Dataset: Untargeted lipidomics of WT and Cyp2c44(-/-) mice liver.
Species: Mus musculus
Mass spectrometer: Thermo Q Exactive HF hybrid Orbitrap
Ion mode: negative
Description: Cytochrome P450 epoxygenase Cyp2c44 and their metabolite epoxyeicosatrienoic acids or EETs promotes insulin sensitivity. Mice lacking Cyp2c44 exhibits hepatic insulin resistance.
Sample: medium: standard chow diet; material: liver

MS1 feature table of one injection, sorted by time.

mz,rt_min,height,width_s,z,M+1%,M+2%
1479.2829,9.32,2.8e5,3,1,90,-
889.8192,9.32,2.7e5,9,-,-,-
984.7450,9.32,2.7e5,6,-,-,-
742.5405,9.32,2.2e5,9,-,-,-
854.5932,9.32,2.1e5,9,-,-,-
579.5727,9.32,2.1e5,9,1,46,-
827.7889,9.32,1.8e5,5,1,82,-
1010.7621,9.32,1.6e5,5,-,-,-
943.8712,9.32,1.5e5,8,-,-,-
961.8836,9.32,1.4e5,7,-,-,-
932.8746,9.32,1.3e5,6,-,-,-
905.8593,9.32,1.3e5,9,-,-,-
987.8940,9.32,1.1e5,7,-,-,-
891.8388,9.32,1.1e5,8,1,54,-
619.6047,9.32,1.1e5,5,-,-,-
851.5657,9.32,1.0e5,8,-,-,-
1017.9065,9.32,9.8e4,7,-,-,-
732.6963,9.32,8.4e4,6,-,-,-
901.8986,9.32,8.4e4,7,-,-,-
285.1347,9.32,7.6e4,12,-,-,-
885.7082,9.34,1.2e6,5,1,55,-
817.8036,9.34,1.2e6,7,1,58,17
642.5606,9.34,9.4e5,7,-,-,-
1028.7709,9.34,8.9e5,8,1,82,-
815.7878,9.34,7.6e5,6,1,62,-
593.5886,9.34,7.0e5,5,1,41,-
757.6245,9.34,6.0e5,5,-,-,-
607.6051,9.34,4.9e5,13,1,40,-
847.8133,9.34,4.7e5,6,1,54,-
915.6912,9.34,4.4e5,5,-,-,-
833.7959,9.34,4.3e5,6,1,65,-
873.8283,9.34,3.9e5,6,1,63,-
903.8388,9.34,3.3e5,10,-,-,-
670.5754,9.34,3.0e5,5,-,-,-
891.7189,9.34,2.6e5,5,-,-,-
826.6335,9.34,2.1e5,5,-,-,-
674.5871,9.34,2.1e5,5,-,-,-
913.8594,9.34,1.9e5,7,-,-,-
745.7089,9.34,1.8e5,8,-,-,-
946.8905,9.34,1.7e5,16,-,-,-
633.6210,9.34,1.5e5,6,-,-,-
917.8552,9.34,1.2e5,12,-,-,-
729.7145,9.34,1.1e5,5,-,-,-
813.7725,9.34,9.6e4,8,-,-,-
507.5150,9.34,7.8e4,7,-,-,-
800.6187,9.36,5.4e5,5,-,-,-
1467.2801,9.36,2.4e5,8,-,-,-
1444.9369,9.36,1.2e5,7,-,-,-
849.6622,9.38,8.5e5,6,1,47,39
214.9300,9.38,8.4e5,5,-,-,-
927.6794,9.38,7.5e5,7,1,58,-
214.9234,9.38,6.5e5,6,-,-,-
853.4522,9.38,5.4e5,5,1,51,-
865.9982,9.38,5.2e5,5,-,-,-
215.1805,9.38,4.5e5,6,-,-,-
215.1740,9.38,3.4e5,6,-,-,-
1054.7836,9.38,3.3e5,8,-,-,-
728.6414,9.38,2.1e5,6,-,-,-
688.1042,9.40,7.4e5,3,-,-,-
829.8027,9.40,5.7e5,6,1,57,-
709.6098,9.40,5.4e5,6,-,-,-
831.8197,9.40,4.9e5,7,1,67,-
724.6467,9.42,1.0e5,14,-,-,-
666.2738,9.44,8.8e5,5,-,-,-
887.8436,9.44,4.5e5,8,1,74,-
1495.3125,9.44,2.2e5,7,-,-,-
670.5804,9.44,1.8e5,5,-,-,-
832.6045,9.44,9.2e4,14,-,-,-
1004.7704,9.46,9.6e5,5,1,67,41
805.7639,9.46,5.9e5,6,1,59,-
1030.7859,9.46,5.6e5,6,1,79,-
1419.9354,9.46,4.8e5,5,1,85,-
1469.9497,9.46,4.8e5,6,1,89,-
757.7447,9.46,4.1e5,6,1,62,-
843.8177,9.46,1.7e5,8,1,56,-
200.1195,9.46,8.7e4,17,-,-,-
803.7867,9.48,9.1e5,5,1,60,-
786.6384,9.48,8.5e5,3,1,45,-
745.7453,9.48,5.2e5,8,1,51,22
885.5504,9.48,4.7e5,7,-,-,-
929.8940,9.48,3.2e5,7,1,65,-
870.7045,9.48,3.1e5,3,-,-,-
931.8667,9.48,2.4e5,7,1,55,-
850.5612,9.48,2.4e5,7,-,-,-
901.8590,9.48,2.3e5,7,-,-,-
738.6638,9.48,1.7e5,7,-,-,-
987.9379,9.48,1.7e5,5,1,83,-
535.5461,9.48,1.6e5,7,-,-,-
231.9318,9.48,1.6e5,7,-,-,-
955.9083,9.48,1.4e5,8,1,74,-
878.5922,9.48,1.1e5,5,-,-,-
214.9692,9.48,1.1e5,5,-,-,-
748.9856,9.48,1.1e5,7,-,-,-
917.8523,9.48,1.1e5,6,-,-,-
675.6655,9.48,9.6e4,5,-,-,-
633.6187,9.48,9.6e4,5,-,-,-
985.9152,9.48,9.6e4,7,-,-,-
714.5091,9.48,9.1e4,3,-,-,-
1009.7695,9.48,8.7e4,13,-,-,-
743.5445,9.48,8.7e4,5,-,-,-
768.5486,9.48,8.2e4,6,-,-,-
670.5921,9.50,8.8e5,3,1,49,-
859.8493,9.50,8.1e5,8,1,60,-
857.8341,9.50,6.4e5,6,1,68,-
890.6870,9.50,6.4e5,3,1,50,-
889.8617,9.50,6.1e5,5,1,54,-
775.7906,9.50,5.9e5,5,-,-,-
634.6113,9.50,5.7e5,3,-,-,-
748.6081,9.50,5.2e5,3,-,-,-
875.8436,9.50,5.1e5,5,1,70,-
1433.9512,9.50,5.1e5,3,1,84,-
903.8801,9.50,4.2e5,3,1,53,-
671.6291,9.50,3.9e5,6,-,-,-
915.8763,9.50,3.4e5,6,1,65,-
680.9485,9.50,3.3e5,3,-,-,-
945.8841,9.50,2.5e5,6,-,-,-
735.4798,9.50,2.5e5,3,-,-,-
622.6216,9.50,1.9e5,5,-,-,-
621.6212,9.50,1.6e5,3,-,-,-
845.8361,9.50,1.5e5,7,-,-,-
885.8662,9.50,1.5e5,3,-,-,-
764.5223,9.50,1.3e5,5,-,-,-
1014.7885,9.50,1.1e5,5,-,-,-
301.1301,9.50,9.2e4,3,-,-,-
664.6273,9.50,8.2e4,5,-,-,-
1395.9336,9.52,6.1e5,4,1,74,-
871.8500,9.52,5.0e5,5,-,-,-
678.6418,9.52,2.4e5,4,-,-,-
1056.8046,9.52,1.6e5,5,-,-,-
710.4724,9.52,1.4e5,4,-,-,-
1041.7924,9.53,6.2e5,5,1,34,-
361.9915,9.53,4.1e5,5,-,-,-
1448.1802,9.53,3.8e5,5,-,-,-
887.7248,9.53,2.9e5,8,1,56,-
362.0060,9.53,2.0e5,5,-,-,-
362.2567,9.53,1.7e5,5,-,-,-
736.4868,9.55,2.5e5,7,2,100,-
1048.2989,9.57,1.1e6,5,2,124,-
1524.9986,9.57,2.4e5,5,1,53,-
762.6229,9.59,1.2e6,5,-,-,-
831.8175,9.59,1.1e6,5,1,67,22
1499.9905,9.59,8.1e5,6,1,68,-
720.6503,9.59,6.9e5,5,1,36,-
1435.9665,9.59,5.1e5,5,1,85,-
1348.2840,9.59,2.5e5,6,-,-,-
1461.9803,9.59,2.3e5,5,1,82,-
915.8758,9.59,2.0e5,5,1,63,-
817.7982,9.59,1.9e5,5,1,54,-
726.6647,9.59,1.9e5,4,-,-,-
652.6243,9.59,1.7e5,6,-,-,-
764.6321,9.59,1.6e5,4,-,-,-
945.8834,9.59,1.4e5,6,-,-,-
1062.3107,9.59,1.1e5,5,-,-,-
911.8800,9.59,8.0e4,7,-,-,-
845.8347,9.62,5.9e5,5,1,62,-
847.8097,9.62,5.5e5,6,1,77,-
787.7903,9.62,4.1e5,6,1,65,22
773.7748,9.62,3.9e5,5,1,52,-
799.7915,9.62,3.4e5,5,1,54,-
931.9091,9.62,2.8e5,7,1,70,-
635.6339,9.62,2.2e5,7,-,-,-
957.9235,9.62,2.0e5,10,1,71,-
973.9164,9.62,1.9e5,6,-,-,-
987.9341,9.62,1.7e5,8,-,-,-
663.6663,9.62,1.5e5,11,-,-,-
944.9117,9.62,1.4e5,7,-,-,-
300.9619,9.62,1.3e5,7,-,-,-
887.8430,9.62,1.3e5,5,-,-,-
1029.9840,9.62,1.3e5,14,1,89,-
885.8649,9.62,1.2e5,8,-,-,-
829.8033,9.62,1.1e5,8,-,-,-
761.7744,9.62,1.0e5,6,-,-,-
815.8233,9.63,6.6e5,6,1,59,-
1397.9488,9.63,5.0e5,5,1,79,-
899.8799,9.63,3.9e5,7,1,66,-
362.4953,9.63,3.2e5,6,2,40,-
1449.7654,9.63,2.8e5,11,1,89,-
362.7461,9.63,2.7e5,7,-,-,-
1450.1946,9.63,2.3e5,10,1,92,39
917.8885,9.63,2.2e5,7,1,78,-
666.6409,9.63,2.1e5,7,-,-,-
857.8340,9.63,1.7e5,7,1,68,-
362.5091,9.63,1.6e5,11,2,41,-
362.7606,9.63,1.4e5,8,-,-,-
943.9027,9.63,1.3e5,7,-,-,-
698.6575,9.65,7.6e5,4,1,16,-
737.4950,9.65,6.1e5,5,2,84,-
901.8983,9.65,6.0e5,7,1,64,21
913.8970,9.65,5.1e5,5,1,74,-
649.6522,9.65,2.2e5,8,1,54,-
368.9988,9.65,9.8e4,7,-,-,-
369.2496,9.65,9.6e4,5,-,-,-
813.8086,9.65,8.9e4,6,1,43,-
1502.0105,9.67,5.5e5,6,1,89,-
915.9142,9.67,5.5e5,5,1,63,22
971.9413,9.67,3.5e5,7,1,73,-
677.6820,9.67,3.3e5,10,1,48,-
577.5926,9.67,2.8e5,9,1,47,-
927.9130,9.67,1.6e5,6,1,67,-
1015.9616,9.67,1.1e5,11,-,-,-
